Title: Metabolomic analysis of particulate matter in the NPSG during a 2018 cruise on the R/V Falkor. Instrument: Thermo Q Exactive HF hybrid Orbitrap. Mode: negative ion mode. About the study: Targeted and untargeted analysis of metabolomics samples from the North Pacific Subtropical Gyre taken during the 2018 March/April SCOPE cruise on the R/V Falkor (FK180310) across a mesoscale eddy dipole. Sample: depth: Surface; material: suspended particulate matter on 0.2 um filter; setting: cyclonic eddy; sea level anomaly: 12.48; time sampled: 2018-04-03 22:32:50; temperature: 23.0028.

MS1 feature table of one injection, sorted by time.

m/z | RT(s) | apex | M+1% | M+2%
226.054 | 4 | 3.7e5 | 11 | -
182.027 | 4 | 3.6e5 | - | -
141.001 | 4 | 2.2e5 | - | -
108.019 | 5 | 5.8e5 | - | -
98.024 | 5 | 5.3e5 | - | -
137.035 | 5 | 4.7e5 | - | -
96.969 | 5 | 3.8e5 | - | -
96.008 | 5 | 3.5e5 | - | -
114.019 | 5 | 3.4e5 | - | -
100.003 | 5 | 2.0e5 | - | -
98.966 | 5 | 1.7e5 | - | -
96.911 | 5 | 1.4e5 | - | -
165.041 | 5 | 1.2e5 | - | -
169.051 | 5 | 1.1e5 | - | -
74.024 | 6 | 3.3e5 | - | -
96.987 | 7 | 5.1e5 | - | -
178.902 | 7 | 4.5e5 | - | -
99.019 | 7 | 3.2e5 | - | -
112.998 | 7 | 1.8e5 | - | -
94.992 | 7 | 1.8e5 | - | -
87.019 | 7 | 1.6e5 | - | -
94.913 | 7 | 1.2e5 | - | -
96.959 | 8 | 6.2e5 | - | -
184.967 | 8 | 5.4e5 | - | -
75.008 | 8 | 3.7e5 | - | -
80.964 | 9 | 6.6e5 | - | -
195.905 | 9 | 5.1e5 | - | -
144.975 | 9 | 4.0e5 | - | -
115.003 | 9 | 2.4e5 | - | -
272.884 | 9 | 2.0e5 | - | -
196.902 | 9 | 1.6e5 | - | -
192.911 | 9 | 1.4e5 | - | -
89.023 | 9 | 9.9e4 | - | -
249.970 | 10 | 2.8e5 | - | -
336.328 | 10 | 1.9e5 | - | -
117.018 | 11 | 4.9e5 | - | -
60.016 | 11 | 1.6e5 | - | -
329.161 | 11 | 1.5e5 | - | -
158.007 | 11 | 1.5e5 | - | -
117.055 | 11 | 1.3e5 | - | -
199.133 | 11 | 1.1e5 | - | -
225.113 | 12 | 1.3e5 | - | -
319.140 | 12 | 1.2e5 | - | -
215.165 | 12 | 1.1e5 | - | -
345.156 | 13 | 1.4e5 | - | -
135.970 | 14 | 5.7e5 | - | -
227.458 | 14 | 2.3e5 | - | -
287.150 | 15 | 1.2e5 | - | -
89.060 | 15 | 1.2e5 | - | -
61.016 | 16 | 5.8e5 | - | -
60.980 | 16 | 2.0e5 | - | -
61.009 | 16 | 1.6e5 | - | -
82.029 | 17 | 5.0e5 | - | -
148.051 | 17 | 3.1e5 | - | -
95.024 | 17 | 2.1e5 | - | -
289.966 | 17 | 1.3e5 | - | -
111.019 | 17 | 1.1e5 | - | -
60.975 | 18 | 1.8e5 | - | -
261.135 | 18 | 1.3e5 | - | -
299.150 | 19 | 1.8e5 | - | -
266.905 | 19 | 1.3e5 | - | -
72.008 | 19 | 2.9e5 | - | -
274.138 | 19 | 9.4e4 | - | -
60.870 | 20 | 6.4e5 | - | -
243.087 | 20 | 1.6e5 | - | -
345.156 | 20 | 1.4e5 | - | -
260.122 | 20 | 1.2e5 | - | -
130.040 | 21 | 3.8e5 | - | -
118.040 | 21 | 2.9e5 | - | -
112.985 | 21 | 9.4e4 | - | -
121.051 | 22 | 3.5e5 | - | -
133.051 | 22 | 2.1e5 | - | -
239.140 | 22 | 1.2e5 | - | -
108.019 | 23 | 2.2e5 | - | -
73.028 | 24 | 5.4e5 | - | -
375.203 | 24 | 2.1e5 | - | -
203.056 | 24 | 1.0e5 | - | -
87.044 | 25 | 6.1e5 | - | -
60.974 | 25 | 1.9e5 | - | -
227.092 | 25 | 1.6e5 | - | -
336.328 | 25 | 1.3e5 | - | -
100.003 | 25 | 9.5e4 | - | -
61.017 | 26 | 3.4e5 | - | -
101.023 | 26 | 2.3e5 | - | -
329.161 | 26 | 1.7e5 | - | -
189.113 | 26 | 1.6e5 | - | -
299.114 | 26 | 1.5e5 | - | -
156.942 | 26 | 1.4e5 | - | -
158.008 | 26 | 1.4e5 | - | -
283.119 | 26 | 1.3e5 | - | -
68.013 | 28 | 7.0e5 | - | -
82.029 | 28 | 5.8e5 | - | -
134.035 | 28 | 5.3e5 | - | -
105.045 | 28 | 5.1e5 | - | -
123.055 | 28 | 4.9e5 | - | -
257.939 | 28 | 4.6e5 | - | -
111.055 | 28 | 3.9e5 | - | -
124.051 | 28 | 3.4e5 | - | -
136.051 | 28 | 3.3e5 | - | -
138.066 | 28 | 3.3e5 | - | -
107.024 | 28 | 3.2e5 | - | -
122.035 | 28 | 3.2e5 | - | -
114.019 | 28 | 2.5e5 | - | -
99.019 | 28 | 2.4e5 | - | -
235.082 | 28 | 1.7e5 | - | -
199.097 | 28 | 1.6e5 | - | -
199.134 | 28 | 1.2e5 | - | -
127.075 | 29 | 1.5e5 | - | -
293.124 | 29 | 1.4e5 | - | -
134.960 | 30 | 1.5e5 | - | -
213.113 | 30 | 9.2e4 | - | -
227.452 | 31 | 2.3e5 | - | -
389.182 | 31 | 1.3e5 | - | -
197.081 | 31 | 8.9e4 | - | -
120.056 | 32 | 4.8e5 | - | -
290.133 | 32 | 1.6e5 | - | -
169.086 | 32 | 1.3e5 | - | -
259.083 | 32 | 1.2e5 | - | -
431.229 | 32 | 1.1e5 | - | -
191.092 | 33 | 1.6e5 | - | -
157.015 | 33 | 1.5e5 | - | -
83.049 | 33 | 1.3e5 | - | -
225.113 | 33 | 1.2e5 | - | -
153.091 | 33 | 1.1e5 | - | -
60.870 | 33 | 6.4e5 | - | -
311.169 | 33 | 1.4e5 | - | -
560.877 | 34 | 1.5e5 | - | -
319.140 | 34 | 1.3e5 | - | -
215.165 | 34 | 1.2e5 | - | -
333.156 | 35 | 4.6e5 | - | -
349.187 | 35 | 1.4e5 | - | -
260.122 | 36 | 1.1e5 | - | -
393.213 | 37 | 1.1e5 | - | -
125.060 | 37 | 1.1e5 | - | -
227.446 | 38 | 2.2e5 | - | -
128.034 | 38 | 2.2e5 | - | -
261.098 | 38 | 1.6e5 | - | -
403.198 | 39 | 1.1e5 | - | -
173.082 | 40 | 2.9e5 | - | -
259.936 | 40 | 1.9e5 | - | -
137.035 | 40 | 1.4e5 | - | -
361.187 | 40 | 1.2e5 | - | -
156.942 | 40 | 1.1e5 | - | -
60.974 | 41 | 2.0e5 | - | -
205.108 | 41 | 1.2e5 | - | -
60.870 | 42 | 5.8e5 | - | -
89.023 | 42 | 1.9e5 | - | -
99.019 | 42 | 1.7e5 | - | -
151.039 | 42 | 1.0e5 | - | -
92.024 | 43 | 5.8e5 | - | -
65.013 | 43 | 5.2e5 | - | -
120.056 | 43 | 5.0e5 | - | -
82.029 | 43 | 4.9e5 | - | -
105.045 | 43 | 4.8e5 | - | -
163.062 | 43 | 4.5e5 | - | -
68.013 | 43 | 4.5e5 | - | -
121.051 | 43 | 4.4e5 | - | -
134.035 | 43 | 4.1e5 | - | -
148.051 | 43 | 4.1e5 | - | -
171.067 | 43 | 3.7e5 | - | -
133.051 | 43 | 3.5e5 | - | -
157.051 | 43 | 3.5e5 | - | -
186.078 | 43 | 3.4e5 | - | -
147.066 | 43 | 2.9e5 | - | -
198.078 | 43 | 1.8e5 | - | -
158.008 | 43 | 1.2e5 | - | -
82.040 | 44 | 6.7e5 | - | -
136.051 | 44 | 4.0e5 | - | -
124.051 | 44 | 3.3e5 | - | -
96.976 | 45 | 3.4e5 | - | -
345.156 | 45 | 1.8e5 | - | -
115.003 | 45 | 1.5e5 | - | -
162.959 | 45 | 1.4e5 | - | -
259.155 | 45 | 1.1e5 | - | -
199.061 | 45 | 9.6e4 | - | -
100.039 | 46 | 2.4e5 | - | -
301.130 | 47 | 1.9e5 | - | -
102.055 | 47 | 1.3e5 | - | -
166.050 | 47 | 1.2e5 | - | -
61.017 | 49 | 2.4e5 | - | -
125.060 | 49 | 1.1e5 | - | -
389.218 | 49 | 1.0e5 | - | -
189.077 | 50 | 2.4e5 | - | -
227.443 | 50 | 2.1e5 | - | -
135.970 | 51 | 6.0e5 | - | -
60.957 | 51 | 2.9e5 | - | -
156.942 | 51 | 1.3e5 | - | -
82.029 | 52 | 6.9e5 | - | -
68.013 | 52 | 5.8e5 | - | -
65.997 | 52 | 5.3e5 | - | -
81.045 | 52 | 4.7e5 | - | -
136.051 | 52 | 4.5e5 | - | -
131.035 | 52 | 4.2e5 | - | -
97.065 | 52 | 4.1e5 | - | -
66.009 | 52 | 4.0e5 | - | -
111.055 | 52 | 3.3e5 | - | -
124.051 | 52 | 3.1e5 | - | -
110.035 | 52 | 2.9e5 | - | -
95.024 | 52 | 2.4e5 | - | -
114.019 | 52 | 2.3e5 | - | -
84.008 | 52 | 2.1e5 | - | -
61.027 | 53 | 3.4e5 | - | -
373.187 | 53 | 1.7e5 | - | -
227.201 | 53 | 1.6e5 | - | -
229.072 | 53 | 1.2e5 | - | -
61.009 | 54 | 1.9e5 | - | -
329.161 | 54 | 1.8e5 | - | -
325.185 | 54 | 1.7e5 | - | -
96.969 | 54 | 1.2e5 | - | -
61.005 | 55 | 1.9e5 | - | -
169.086 | 56 | 1.3e5 | - | -
185.118 | 56 | 9.9e4 | - | -
60.870 | 56 | 6.4e5 | - | -
186.078 | 56 | 2.1e5 | - | -
301.166 | 56 | 1.9e5 | - | -
99.019 | 56 | 1.7e5 | - | -
139.076 | 56 | 1.3e5 | - | -
162.066 | 56 | 1.2e5 | - | -
127.075 | 57 | 1.0e5 | - | -
121.065 | 57 | 8.4e4 | - | -
61.115 | 58 | 7.1e5 | - | -
227.439 | 58 | 2.4e5 | - | -
365.182 | 58 | 1.2e5 | - | -
177.076 | 59 | 5.2e5 | - | -
127.039 | 59 | 3.5e5 | - | -
257.103 | 59 | 2.8e5 | - | -
61.018 | 59 | 2.4e5 | - | -
119.034 | 59 | 1.7e5 | - | -
124.998 | 59 | 1.7e5 | - | -
299.114 | 59 | 1.4e5 | - | -
239.140 | 59 | 1.2e5 | - | -
403.198 | 60 | 1.1e5 | - | -
90.009 | 61 | 1.4e5 | - | -
231.124 | 61 | 1.1e5 | - | -
225.113 | 62 | 8.9e4 | - | -
257.939 | 63 | 4.5e5 | - | -
185.154 | 63 | 2.4e5 | - | -
158.008 | 63 | 1.3e5 | - | -
203.056 | 63 | 1.2e5 | - | -
216.095 | 63 | 1.0e5 | - | -
246.930 | 64 | 1.6e5 | - | -
195.905 | 64 | 1.2e5 | - | -
150.055 | 66 | 1.1e5 | - | -
83.049 | 67 | 1.7e5 | - | -
205.108 | 67 | 1.6e5 | - | -
96.969 | 67 | 1.4e5 | - | -
359.172 | 67 | 1.3e5 | - | -
71.013 | 67 | 1.1e5 | - | -
60.974 | 67 | 2.1e5 | - | -
405.214 | 67 | 1.9e5 | - | -
261.098 | 67 | 1.6e5 | - | -
119.034 | 67 | 1.5e5 | - | -
243.160 | 67 | 9.9e4 | - | -
82.040 | 68 | 6.3e5 | - | -
122.035 | 68 | 2.2e5 | - | -
138.066 | 68 | 2.1e5 | - | -
95.024 | 68 | 2.0e5 | - | -
110.035 | 68 | 1.8e5 | - | -
185.118 | 68 | 1.5e5 | - | -
293.161 | 68 | 1.4e5 | - | -
171.067 | 69 | 2.9e5 | - | -
133.051 | 69 | 2.3e5 | - | -
229.072 | 69 | 1.0e5 | - | -
117.055 | 70 | 1.3e5 | - | -
259.155 | 70 | 1.1e5 | - | -
247.082 | 71 | 1.5e5 | - | -
169.086 | 71 | 1.4e5 | - | -
235.119 | 72 | 4.4e5 | - | -
389.183 | 72 | 1.7e5 | - | -
115.003 | 72 | 1.2e5 | - | -
61.002 | 73 | 4.9e5 | - | -
227.436 | 73 | 2.2e5 | - | -
336.328 | 73 | 1.5e5 | - | -
299.150 | 74 | 1.6e5 | - | -
125.899 | 75 | 8.7e4 | - | -
60.870 | 76 | 5.8e5 | - | -
317.161 | 76 | 4.8e5 | - | -
99.019 | 76 | 1.8e5 | - | -
277.166 | 76 | 1.8e5 | - | -
227.201 | 76 | 1.6e5 | - | -
200.173 | 76 | 1.6e5 | - | -
307.140 | 77 | 2.7e5 | - | -
60.974 | 78 | 1.9e5 | - | -
60.980 | 78 | 1.9e5 | - | -
117.018 | 78 | 1.1e5 | - | -
359.172 | 79 | 1.0e5 | - | -
227.092 | 80 | 2.0e5 | - | -
357.192 | 80 | 1.1e5 | - | -
60.016 | 81 | 1.8e5 | - | -
125.060 | 81 | 1.3e5 | - | -
166.050 | 81 | 1.3e5 | - | -
317.125 | 81 | 1.0e5 | - | -
227.129 | 82 | 2.3e5 | - | -
199.134 | 82 | 1.6e5 | - | -
122.060 | 82 | 9.6e4 | - | -
61.010 | 83 | 2.0e5 | - | -
173.957 | 83 | 1.0e5 | - | -
130.040 | 84 | 3.9e5 | - | -
105.045 | 84 | 3.8e5 | - | -
227.431 | 84 | 2.1e5 | - | -
185.118 | 84 | 1.1e5 | - | -
259.082 | 84 | 9.0e4 | - | -
114.935 | 85 | 5.1e5 | - | -
134.035 | 85 | 4.7e5 | - | -
120.056 | 85 | 4.6e5 | - | -
163.062 | 85 | 3.8e5 | - | -
148.051 | 85 | 2.8e5 | - | -
110.035 | 85 | 2.5e5 | - | -
124.051 | 85 | 2.4e5 | - | -
186.078 | 85 | 2.4e5 | - | -
146.071 | 85 | 1.5e5 | - | -
85.998 | 85 | 1.3e5 | - | -
231.124 | 85 | 1.2e5 | - | -
205.159 | 85 | 1.2e5 | - | -
213.113 | 85 | 8.8e4 | - | -
111.019 | 87 | 1.4e5 | - | -
65.013 | 88 | 5.8e5 | - | -
311.169 | 88 | 1.9e5 | - | -
99.019 | 88 | 1.7e5 | - | -
293.125 | 88 | 1.4e5 | - | -
255.047 | 88 | 1.8e5 | - | -
96.008 | 90 | 1.6e5 | - | -
239.140 | 90 | 1.5e5 | - | -
156.943 | 90 | 1.3e5 | - | -
82.040 | 91 | 6.7e5 | - | -
82.029 | 91 | 6.4e5 | - | -
68.013 | 91 | 6.1e5 | - | -
92.024 | 91 | 5.9e5 | - | -
107.043 | 91 | 4.6e5 | - | -
123.055 | 91 | 4.2e5 | - | -
147.067 | 91 | 3.1e5 | - | -
138.066 | 91 | 2.6e5 | - | -
122.035 | 91 | 2.6e5 | - | -
74.024 | 91 | 2.0e5 | - | -
150.055 | 91 | 1.3e5 | - | -
283.119 | 91 | 1.2e5 | - | -
197.082 | 91 | 1.2e5 | - | -
138.019 | 91 | 8.9e4 | - | -
64.000 | 92 | 1.4e5 | - | -
389.182 | 92 | 9.8e4 | - | -
255.124 | 92 | 9.5e4 | - | -
60.967 | 93 | 7.1e5 | - | -
61.017 | 93 | 6.5e5 | - | -
115.003 | 93 | 1.0e5 | - | -
333.192 | 93 | 1.0e5 | - | -
114.935 | 94 | 6.8e5 | - | -
293.176 | 94 | 4.0e5 | - | -
114.019 | 94 | 2.2e5 | - | -
144.964 | 94 | 2.1e5 | - | -
60.974 | 94 | 2.0e5 | - | -
227.202 | 94 | 1.6e5 | - | -
158.008 | 94 | 1.3e5 | - | -
137.035 | 94 | 1.0e5 | - | -
189.113 | 94 | 1.0e5 | - | -
113.060 | 96 | 2.7e5 | - | -
299.150 | 96 | 1.7e5 | - | -
336.328 | 96 | 1.6e5 | - | -
401.088 | 96 | 1.5e5 | - | -
96.969 | 96 | 1.1e5 | - | -
61.027 | 97 | 2.6e5 | - | -
229.144 | 97 | 2.2e5 | - | -
287.150 | 97 | 1.1e5 | - | -
325.185 | 97 | 1.0e5 | - | -
354.234 | 97 | 9.8e4 | - | -
121.051 | 98 | 4.9e5 | - | -
171.067 | 98 | 4.9e5 | - | -
120.056 | 98 | 4.7e5 | - | -
60.957 | 98 | 2.7e5 | - | -
151.039 | 98 | 1.3e5 | - | -
171.138 | 99 | 4.6e5 | - | -
123.044 | 99 | 1.0e5 | - | -
205.160 | 99 | 9.0e4 | - | -
209.095 | 99 | 4.5e5 | - | -
172.138 | 99 | 3.1e5 | - | -
71.013 | 99 | 1.4e5 | - | -
361.188 | 99 | 1.0e5 | - | -
127.039 | 100 | 4.1e5 | - | -
61.003 | 100 | 3.1e5 | - | -
374.257 | 100 | 2.4e5 | - | -
358.262 | 100 | 2.0e5 | - | -
331.177 | 100 | 1.9e5 | - | -
111.044 | 100 | 1.6e5 | - | -
359.268 | 100 | 1.6e5 | - | -
345.156 | 101 | 1.7e5 | - | -
173.118 | 101 | 1.3e5 | - | -
127.075 | 101 | 1.1e5 | - | -
387.167 | 101 | 1.1e5 | - | -
122.966 | 101 | 1.0e5 | - | -
257.939 | 102 | 4.8e5 | - | -
290.133 | 102 | 1.8e5 | - | -
373.250 | 102 | 1.6e5 | - | -
201.113 | 103 | 3.3e5 | - | -
215.165 | 103 | 2.0e5 | - | -
60.974 | 103 | 1.8e5 | - | -
138.066 | 103 | 1.8e5 | - | -
125.035 | 103 | 1.3e5 | - | -
359.172 | 103 | 1.2e5 | - | -
449.240 | 103 | 9.2e4 | - | -
189.113 | 105 | 1.1e5 | - | -
136.051 | 106 | 3.9e5 | - | -
